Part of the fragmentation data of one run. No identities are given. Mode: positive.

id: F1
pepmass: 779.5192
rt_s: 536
mz: [117.0957,175.1363,233.1783,389.2545,447.2949,505.3371,549.3234,607.3691,723.4516,779.5153]
i: [77,68,38,47,50,40,38,37,38,1000]

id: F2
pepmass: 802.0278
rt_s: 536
mz: [99.0859,103.0448,117.0964,175.1373,447.2944,505.3372,651.3886,709.4379,767.4719,802.0302]
i: [40,39,71,76,57,41,46,41,39,1000]

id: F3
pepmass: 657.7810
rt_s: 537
mz: [115.0815,117.0961,133.0910,157.1281,175.1374,177.1185,233.1789,389.2538,447.2969,505.3346]
i: [438,1000,566,359,578,361,411,459,520,441]

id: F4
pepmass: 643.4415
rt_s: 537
mz: [115.0800,117.0962,133.0903,157.1283,175.1369,177.1177,389.2544,447.2942,505.3384,640.4171]
i: [587,1000,710,379,928,403,451,504,391,415]

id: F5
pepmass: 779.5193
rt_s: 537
mz: [99.0864,117.0956,157.1092,157.1254,175.1382,186.1299,389.2550,447.2916,505.3367,779.5178]
i: [34,81,36,34,62,57,50,47,34,1000]

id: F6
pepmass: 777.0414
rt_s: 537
mz: [99.0860,117.0960,157.1273,175.1385,186.1295,233.1781,389.2541,447.2950,505.3374,607.3660]
i: [528,881,507,1000,479,481,404,524,635,396]

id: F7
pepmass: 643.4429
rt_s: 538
mz: [99.0858,117.0959,133.0916,175.1388,233.1785,389.2522,447.2942,505.3347,563.3776,640.4216]
i: [622,921,811,1000,605,986,831,680,773,570]

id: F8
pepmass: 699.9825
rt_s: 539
mz: [117.0959,175.1374,389.2545,447.2945,505.3383,563.3782,621.4234,698.1155,698.4529,699.9825]
i: [86,55,100,110,88,76,59,127,192,1000]

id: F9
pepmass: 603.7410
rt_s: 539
mz: [103.0431,117.0958,175.1392,389.2569,435.2209,447.2954,563.3776,600.7336,601.0649,601.4024]
i: [435,943,761,639,420,964,510,683,1000,745]

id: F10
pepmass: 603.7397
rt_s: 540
mz: [117.0961,175.1366,313.2008,389.2566,447.2942,505.3357,600.7299,601.0651,601.3990,601.7349]
i: [726,355,309,470,562,391,1000,940,888,371]

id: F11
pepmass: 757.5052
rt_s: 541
mz: [117.0962,157.1278,175.1379,233.1794,389.2536,447.2954,505.3367,563.3705,679.4352,757.5040]
i: [100,46,61,41,49,66,55,39,42,1000]

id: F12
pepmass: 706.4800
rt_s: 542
mz: [89.0663,99.0869,117.0963,133.0909,157.1270,175.1377,177.1198,233.1797,649.1086,706.4702]
i: [450,347,667,568,321,564,321,348,295,1000]

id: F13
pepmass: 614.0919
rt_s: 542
mz: [117.0968,133.0909,175.1376,355.0724,389.2564,447.2938,505.3357,563.3826,611.3926,611.8937]
i: [1000,583,675,750,741,925,789,575,815,659]

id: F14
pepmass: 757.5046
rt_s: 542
mz: [117.0962,175.1372,233.1793,389.2525,447.2603,447.2950,505.3361,563.3724,737.4762,757.5042]
i: [113,100,57,57,46,72,67,51,53,1000]

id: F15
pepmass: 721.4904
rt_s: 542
mz: [99.0863,115.0783,117.0965,133.0911,157.1280,175.1360,177.1146,663.4458,663.7811,721.4891]
i: [539,332,817,1000,355,625,355,319,321,813]

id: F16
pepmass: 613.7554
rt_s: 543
mz: [89.0664,117.0963,133.0913,175.1376,389.2504,447.2937,505.3330,563.3762,611.3854,611.8898]
i: [539,1000,510,563,915,951,916,605,698,513]

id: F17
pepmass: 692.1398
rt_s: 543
mz: [99.0857,117.0967,133.0901,157.1280,175.1389,177.1171,389.2495,447.2922,688.7811,689.1123]
i: [554,1000,707,455,737,484,431,461,584,437]

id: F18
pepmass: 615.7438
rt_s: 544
mz: [117.0962,175.1387,349.1858,389.2538,447.2932,505.3354,534.3427,563.3750,581.3478,615.7415]
i: [144,101,86,186,232,90,63,75,78,1000]

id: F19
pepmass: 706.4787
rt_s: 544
mz: [89.0666,115.0799,117.0967,133.0905,144.0830,157.1280,175.1372,233.1774,649.1017,706.4689]
i: [402,531,1000,806,421,387,775,411,419,589]

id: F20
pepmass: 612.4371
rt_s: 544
mz: [117.0962,175.1379,349.1854,389.2522,407.2278,447.2928,505.3334,563.3727,610.0630,610.3963]
i: [1000,755,502,778,434,902,792,708,967,941]

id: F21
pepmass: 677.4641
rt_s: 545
mz: [87.0499,89.0654,115.0804,117.0961,133.0908,157.1274,175.1380,177.1161,674.1096,674.4405]
i: [377,343,487,1000,393,422,606,441,445,575]

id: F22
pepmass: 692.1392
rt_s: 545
mz: [99.0869,117.0967,133.0908,157.1264,175.1370,233.1784,447.2930,505.3337,688.7802,689.1072]
i: [434,1000,625,330,696,324,435,419,453,352]

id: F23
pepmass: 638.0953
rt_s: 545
mz: [87.0497,117.0942,157.1262,175.1375,447.2953,505.3397,634.7516,635.0786,635.1498,636.1451]
i: [942,312,337,312,419,315,333,383,1000,466]

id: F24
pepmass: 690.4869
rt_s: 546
mz: [87.0505,117.0974,133.0899,175.1388,177.1165,505.3353,621.4189,688.1111,688.4467,688.7809]
i: [354,762,642,532,479,419,461,960,1000,716]

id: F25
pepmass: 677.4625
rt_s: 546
mz: [99.0859,115.0801,117.0967,133.0907,157.1279,175.1382,177.1173,233.1775,389.2497,447.2914]
i: [589,332,1000,718,395,860,516,422,359,396]

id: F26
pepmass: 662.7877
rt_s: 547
mz: [117.0964,133.0914,175.1373,177.1170,233.1775,389.2504,391.2361,593.3881,659.4358,659.7666]
i: [1000,650,845,398,340,442,344,326,385,710]

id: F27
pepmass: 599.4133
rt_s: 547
mz: [117.0959,175.1383,313.2017,389.2536,425.2624,447.2949,505.3367,563.3783,596.0536,596.3813]
i: [726,598,408,1000,386,971,785,496,409,406]

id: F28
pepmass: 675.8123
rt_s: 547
mz: [89.0655,99.0855,117.0963,133.0917,175.1366,389.2541,447.2954,505.3356,673.7702,674.1030]
i: [397,345,1000,639,663,459,448,358,496,469]

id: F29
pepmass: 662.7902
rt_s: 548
mz: [87.0495,99.0859,115.0798,117.0960,133.0910,175.1380,177.1163,389.2548,447.2974,505.3321]
i: [391,445,415,1000,556,487,519,416,465,471]

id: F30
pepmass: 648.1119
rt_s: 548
mz: [117.0969,133.0904,175.1375,233.1784,389.2539,405.2459,447.2994,644.7621,645.0905,645.4280]
i: [1000,655,664,362,448,421,386,478,605,437]

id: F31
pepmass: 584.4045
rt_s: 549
mz: [117.0952,175.1385,299.1417,389.2562,435.2606,447.2957,505.3369,563.3823,581.0472,582.3752]
i: [498,424,582,1000,432,643,792,443,423,673]

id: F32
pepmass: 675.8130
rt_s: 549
mz: [117.0961,133.0901,175.1373,389.2536,447.2970,505.3353,563.3787,673.4398,673.7732,674.1060]
i: [697,464,728,477,660,604,546,1000,856,835]

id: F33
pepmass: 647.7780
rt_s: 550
mz: [89.0655,99.0857,117.0962,133.0902,175.1372,233.1788,389.2488,447.2946,563.3736,644.7509]
i: [407,457,1000,551,523,336,451,521,341,460]

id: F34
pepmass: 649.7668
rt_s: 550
mz: [89.0660,117.0964,133.0912,175.1357,177.1169,389.2500,447.2903,563.3773,646.7465,649.7638]
i: [72,84,90,78,82,97,65,58,65,1000]

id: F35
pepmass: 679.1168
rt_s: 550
mz: [99.0860,117.0959,175.1376,389.2527,447.2945,505.3348,563.3756,621.4214,677.4106,679.1138]
i: [100,214,161,127,225,159,141,95,124,1000]

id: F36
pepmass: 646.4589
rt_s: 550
mz: [117.0964,133.0902,175.1369,233.1795,389.2533,447.2922,505.3351,563.3753,621.4185,643.4059]
i: [1000,723,628,388,397,633,562,423,397,395]

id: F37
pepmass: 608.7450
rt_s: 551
mz: [103.0445,117.0961,175.1379,233.1778,389.2509,447.2957,505.3387,563.3774,605.3928,605.7362]
i: [481,804,726,403,870,1000,481,492,444,394]

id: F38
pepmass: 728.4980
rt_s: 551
mz: [99.0865,117.0961,175.1379,389.2527,447.2939,505.3345,563.3754,621.4157,679.4596,728.4982]
i: [33,98,64,81,96,81,66,57,50,1000]

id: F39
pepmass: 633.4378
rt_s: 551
mz: [115.0800,117.0959,133.0900,175.1370,389.2493,447.2908,563.3722,621.4149,630.4162,631.9055]
i: [455,1000,449,812,656,656,564,495,598,581]

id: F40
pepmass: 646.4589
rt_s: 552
mz: [117.0957,133.0911,175.1381,389.2519,447.2935,505.3353,563.3738,625.3768,644.0871,644.4206]
i: [846,569,827,864,1000,857,707,516,833,917]

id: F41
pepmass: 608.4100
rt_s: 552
mz: [103.0442,117.0958,233.1753,389.2524,447.2974,563.3752,605.4032,605.7355,606.0705,606.4019]
i: [311,383,303,430,568,423,925,1000,570,301]

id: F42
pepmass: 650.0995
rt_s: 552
mz: [117.0967,175.1385,389.2538,393.2144,447.2950,498.3108,505.3326,563.3767,621.4157,650.0976]
i: [192,134,185,128,221,98,161,146,111,1000]

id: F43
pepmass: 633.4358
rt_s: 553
mz: [89.0658,117.0962,133.0911,175.1375,233.1779,389.2502,447.2910,505.3334,563.3765,621.4186]
i: [398,1000,453,867,488,653,871,771,548,587]

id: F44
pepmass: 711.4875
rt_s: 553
mz: [89.0665,115.0804,117.0964,133.0907,157.1267,175.1369,177.1176,233.1771,708.1279,708.4603]
i: [385,364,981,636,506,1000,588,401,576,728]

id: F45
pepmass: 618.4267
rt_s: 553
mz: [87.0493,89.0656,117.0957,175.1364,389.2527,447.2961,505.3312,563.3807,615.3970,615.7397]
i: [590,456,888,683,703,1000,646,572,549,695]

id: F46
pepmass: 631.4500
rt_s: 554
mz: [117.0951,133.0911,175.1375,389.2526,447.2908,505.3319,563.3788,621.4171,629.4124,629.7455]
i: [1000,500,669,843,929,702,600,529,760,827]

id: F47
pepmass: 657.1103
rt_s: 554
mz: [87.0499,103.0446,117.0954,175.1357,389.2544,447.2964,505.3350,634.7531,635.0809,654.7493]
i: [554,494,1000,504,549,664,512,874,516,428]

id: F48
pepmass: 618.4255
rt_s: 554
mz: [117.0961,133.0917,175.1379,233.1773,371.2423,389.2536,447.2947,505.3364,563.3855,615.4047]
i: [953,549,591,474,439,936,1000,691,669,586]

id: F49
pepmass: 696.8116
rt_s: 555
mz: [87.0507,89.0650,99.0859,115.0799,117.0961,133.0909,175.1378,177.1167,693.4532,693.7948]
i: [344,342,478,479,1000,805,767,523,681,483]

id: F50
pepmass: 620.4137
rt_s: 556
mz: [117.0961,133.0900,175.1373,389.2534,425.2637,447.2960,505.3376,563.3769,595.3669,620.4133]
i: [92,58,74,123,71,115,87,97,52,1000]

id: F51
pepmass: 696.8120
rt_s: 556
mz: [87.0503,89.0654,99.0859,115.0808,117.0956,133.0910,175.1372,177.1164,233.1778,693.4550]
i: [396,415,507,475,891,1000,650,435,412,421]

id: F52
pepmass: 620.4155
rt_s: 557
mz: [117.0955,133.0916,175.1374,331.2116,389.2523,425.2607,447.2936,505.3370,563.3770,620.4128]
i: [104,62,98,61,123,58,142,143,61,1000]

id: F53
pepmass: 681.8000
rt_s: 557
mz: [89.0659,115.0811,117.0962,133.0903,157.1270,175.1378,447.2910,678.7815,679.1164,679.4520]
i: [437,550,1000,738,462,961,469,763,580,920]

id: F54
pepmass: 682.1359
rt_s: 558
mz: [99.0863,115.0813,117.0961,133.0910,175.1366,177.1168,447.2920,505.3332,679.1182,679.4543]
i: [484,554,1000,621,837,425,404,406,425,607]

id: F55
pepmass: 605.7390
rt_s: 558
mz: [117.0966,175.1379,331.2122,389.2537,435.2602,447.2943,505.3345,563.3773,603.4055,605.7369]
i: [82,72,45,94,51,133,107,84,52,1000]

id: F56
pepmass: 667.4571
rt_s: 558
mz: [87.0500,99.0866,115.0809,117.0955,133.0904,175.1376,177.1167,447.2954,664.4394,664.7740]
i: [622,503,639,831,636,837,538,476,1000,471]

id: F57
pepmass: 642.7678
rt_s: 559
mz: [117.0961,175.1376,389.2548,447.2958,505.3339,621.4164,639.4218,639.7531,640.4122,640.9131]
i: [1000,633,683,780,410,472,584,568,844,631]

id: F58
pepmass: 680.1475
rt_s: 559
mz: [87.0501,115.0801,117.0970,133.0906,175.1363,389.2497,447.2953,505.3358,677.4188,678.4419]
i: [589,580,846,737,1000,549,544,643,529,687]

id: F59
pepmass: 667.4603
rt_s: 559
mz: [87.0493,89.0657,99.0861,115.0814,117.0958,133.0899,175.1375,505.3358,664.0995,664.4352]
i: [739,448,403,426,1000,809,540,461,381,535]

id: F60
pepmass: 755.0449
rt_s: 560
mz: [117.0962,175.1375,233.1791,389.2531,447.2934,505.3357,563.3766,621.4201,679.4628,737.5032]
i: [1000,931,516,477,726,639,547,416,364,373]

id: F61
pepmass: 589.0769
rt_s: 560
mz: [99.0867,117.0963,175.1384,331.2103,389.2552,391.2332,447.2980,449.2751,505.3384,563.3772]
i: [459,936,564,638,851,517,1000,479,970,542]

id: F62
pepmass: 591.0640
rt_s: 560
mz: [117.0965,175.1369,331.2122,389.2549,447.2975,505.3395,563.3798,588.3849,588.8900,591.0630]
i: [90,51,57,135,125,79,61,136,80,1000]

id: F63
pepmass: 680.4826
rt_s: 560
mz: [117.0964,175.1378,389.2527,447.2971,505.3394,563.3810,621.4181,678.1073,678.4453,678.7808]
i: [593,309,307,316,312,311,326,691,1000,523]

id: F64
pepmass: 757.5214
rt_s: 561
mz: [117.0961,175.1377,389.2540,447.2948,505.3372,563.3773,621.4189,679.4609,737.5028,757.5215]
i: [112,87,91,112,108,85,74,77,61,1000]

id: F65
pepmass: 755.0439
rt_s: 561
mz: [117.0960,157.1270,175.1372,233.1785,389.2540,447.2944,505.3367,563.3776,621.4188,679.4629]
i: [1000,468,916,556,772,858,871,796,636,542]

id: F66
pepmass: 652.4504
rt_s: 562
mz: [99.0859,117.0955,133.0915,175.1373,389.2527,447.2947,505.3347,563.3733,649.4283,649.7609]
i: [514,1000,697,888,548,509,590,541,788,581]

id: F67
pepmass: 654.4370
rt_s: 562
mz: [99.0855,117.0961,133.0900,157.1273,175.1376,389.2492,447.2885,505.3330,563.3788,654.4365]
i: [53,126,77,54,83,85,88,79,65,1000]

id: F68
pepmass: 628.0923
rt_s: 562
mz: [117.0958,175.1377,389.2542,447.2957,505.3336,624.7491,625.0848,625.4173,625.7521,626.4200]
i: [369,283,259,309,239,405,1000,448,215,213]

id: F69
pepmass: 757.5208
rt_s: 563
mz: [117.0962,175.1379,389.2534,447.2945,505.3371,563.3771,621.4202,679.4626,737.5016,757.5214]
i: [107,78,85,115,117,81,94,66,65,1000]

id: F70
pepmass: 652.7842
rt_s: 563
mz: [117.0961,133.0911,175.1386,233.1789,389.2512,447.2936,505.3332,563.3765,621.4156,649.7640]
i: [1000,661,802,516,796,878,775,633,668,581]

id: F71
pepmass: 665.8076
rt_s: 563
mz: [117.0959,133.0915,175.1374,389.2536,447.2954,505.3354,563.3769,663.4358,663.7675,664.1044]
i: [365,184,309,282,320,295,198,916,1000,566]

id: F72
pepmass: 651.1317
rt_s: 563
mz: [117.0964,175.1377,389.2506,447.2903,505.3330,563.3749,639.3954,648.7559,649.0931,649.4271]
i: [865,574,489,744,620,529,485,750,1000,775]

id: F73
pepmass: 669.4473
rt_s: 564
mz: [117.0961,175.1371,389.2521,393.2115,447.2938,498.3125,505.3350,563.3775,621.4174,669.4453]
i: [137,120,158,97,208,82,178,102,113,1000]

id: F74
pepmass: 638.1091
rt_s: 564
mz: [89.0661,117.0965,133.0911,175.1378,389.2520,447.2952,505.3357,621.4226,635.4167,635.6658]
i: [436,1000,582,720,721,666,579,506,723,855]

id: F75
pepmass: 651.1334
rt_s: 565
mz: [117.0964,175.1378,389.2527,447.2923,505.3338,563.3751,621.4203,648.7583,649.0937,649.4281]
i: [536,439,531,572,525,351,357,883,1000,681]

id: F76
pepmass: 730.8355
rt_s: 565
mz: [89.0658,99.0863,117.0966,133.0914,175.1375,177.1181,727.1405,727.4762,727.8069,728.4964]
i: [380,468,833,521,557,365,593,1000,586,491]

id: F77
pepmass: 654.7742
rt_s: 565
mz: [117.0964,133.0921,175.1371,349.1886,389.2517,447.2904,505.3336,563.3774,621.4213,654.7711]
i: [167,78,126,78,161,220,211,156,127,1000]

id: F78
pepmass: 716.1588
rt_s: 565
mz: [99.0860,115.0806,117.0966,133.0918,157.1275,175.1373,233.1790,712.8007,713.1361,713.4749]
i: [632,583,1000,773,527,899,550,906,782,569]

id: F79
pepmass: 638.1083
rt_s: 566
mz: [89.0652,117.0960,175.1373,233.1787,389.2531,447.2935,505.3366,563.3776,621.4185,635.6614]
i: [409,1000,730,476,941,887,788,680,537,550]

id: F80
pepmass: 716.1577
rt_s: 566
mz: [89.0655,99.0856,117.0959,133.0907,175.1366,177.1166,233.1781,712.4637,712.8029,713.1364]
i: [478,575,1000,703,857,491,477,461,784,599]

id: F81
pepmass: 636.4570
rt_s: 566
mz: [117.0965,175.1377,389.2545,447.2941,505.3339,563.3781,621.4203,634.0796,634.4158,634.7505]
i: [684,542,715,788,528,414,400,832,1000,560]

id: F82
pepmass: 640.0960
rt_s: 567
mz: [117.0963,175.1373,389.2537,447.2953,505.3358,563.3762,621.4196,637.6860,637.9333,640.0947]
i: [145,114,163,186,180,110,92,113,83,1000]

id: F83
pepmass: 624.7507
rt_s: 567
mz: [117.0962,175.1383,389.2533,433.2770,447.2937,505.3346,563.3750,609.3855,621.4161,624.7500]
i: [105,73,119,52,122,115,59,54,91,1000]

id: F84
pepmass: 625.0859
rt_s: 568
mz: [117.0962,175.1382,389.2533,447.2945,461.2929,505.3372,563.3752,609.3821,621.4186,625.0837]
i: [85,63,93,137,48,100,71,47,62,1000]

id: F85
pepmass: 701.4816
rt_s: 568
mz: [87.0495,99.0859,117.0955,133.0909,175.1374,447.2919,698.1257,698.4528,698.9526,699.4576]
i: [207,203,450,312,451,189,203,1000,573,321]

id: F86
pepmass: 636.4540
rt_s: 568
mz: [117.0965,175.1377,389.2511,447.2946,505.3359,563.3782,621.4179,634.0815,634.4167,634.7516]
i: [253,210,229,309,249,226,199,991,1000,616]

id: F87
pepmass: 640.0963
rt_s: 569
mz: [117.0954,175.1367,389.2539,447.2938,505.3354,563.3774,621.4187,637.6821,637.9317,640.0945]
i: [164,96,174,166,128,122,135,183,94,1000]

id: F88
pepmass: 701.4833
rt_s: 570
mz: [115.0800,117.0968,133.0911,175.1381,389.2514,447.2949,505.3365,698.1241,698.4582,698.9561]
i: [300,637,368,488,323,305,331,317,1000,532]

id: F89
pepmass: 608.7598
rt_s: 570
mz: [117.0959,175.1371,389.2522,391.2317,410.2627,447.2964,449.2775,505.3361,563.3743,605.4069]
i: [638,528,866,344,339,1000,372,757,636,342]

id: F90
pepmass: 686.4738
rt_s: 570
mz: [99.0862,117.0961,133.0905,157.1280,175.1380,177.1166,233.1790,683.4502,683.7866,684.9633]
i: [460,1000,750,537,803,465,540,959,583,736]

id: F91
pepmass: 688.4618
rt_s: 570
mz: [99.0867,117.0964,133.0909,175.1378,177.1167,447.2927,684.9638,685.2162,685.4633,688.4608]
i: [60,86,62,59,46,63,47,67,81,1000]

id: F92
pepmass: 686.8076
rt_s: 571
mz: [87.0505,99.0864,117.0962,133.0917,175.1371,447.2943,621.4164,683.4497,683.7903,685.2158]
i: [417,467,1000,551,655,572,447,659,587,792]

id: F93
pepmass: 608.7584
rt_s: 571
mz: [117.0961,175.1376,313.2032,389.2532,391.2347,447.2949,505.3357,563.3777,565.3564,605.4015]
i: [786,573,393,1000,353,956,983,570,452,367]

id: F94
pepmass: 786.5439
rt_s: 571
mz: [117.0960,175.1376,389.2547,447.2957,505.3370,563.3783,621.4189,679.4621,737.5043,786.5432]
i: [67,50,80,83,83,83,76,62,51,1000]

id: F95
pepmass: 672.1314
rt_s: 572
mz: [87.0502,99.0855,117.0962,133.0915,175.1378,389.2522,447.2939,668.7762,669.1100,669.4401]
i: [443,427,1000,652,753,379,531,480,486,600]

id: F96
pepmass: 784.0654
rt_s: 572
mz: [117.0964,175.1378,389.2547,447.2948,505.3367,563.3788,780.8508,781.1840,781.5189,781.8525]
i: [464,464,379,523,439,415,802,1000,711,348]

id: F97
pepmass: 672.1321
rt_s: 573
mz: [99.0861,117.0967,133.0902,175.1378,389.2511,447.2937,505.3337,563.3741,621.4164,669.4347]
i: [425,1000,488,634,424,482,419,486,419,461]

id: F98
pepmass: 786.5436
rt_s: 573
mz: [117.0966,175.1373,186.1288,389.2542,447.2950,505.3370,563.3784,621.4211,679.4597,786.5432]
i: [64,63,52,74,88,85,77,72,59,1000]

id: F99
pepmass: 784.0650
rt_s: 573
mz: [117.0964,175.1373,389.2543,447.2957,505.3365,563.3803,621.4216,780.8501,781.1855,781.5188]
i: [596,582,449,611,621,529,476,895,1000,776]

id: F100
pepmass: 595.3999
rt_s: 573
mz: [117.0965,175.1384,313.2016,331.2137,389.2542,417.2691,447.2929,505.3353,563.3730,595.4004]
i: [55,69,47,44,92,50,102,75,59,1000]

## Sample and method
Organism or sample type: Mus musculus
Instrument: impact
Material: feces
Extract: 50% methanol
Time: day 90 post-infection
Infection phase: post
Method: LC-MS C18 positive ESI, maXis Impact
Treatment: Trypanosoma cruzi infection (CL+Luc)
Health: Chagas disease (infected)
Latitude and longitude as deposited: 32.84 N, 117.26 W
Repository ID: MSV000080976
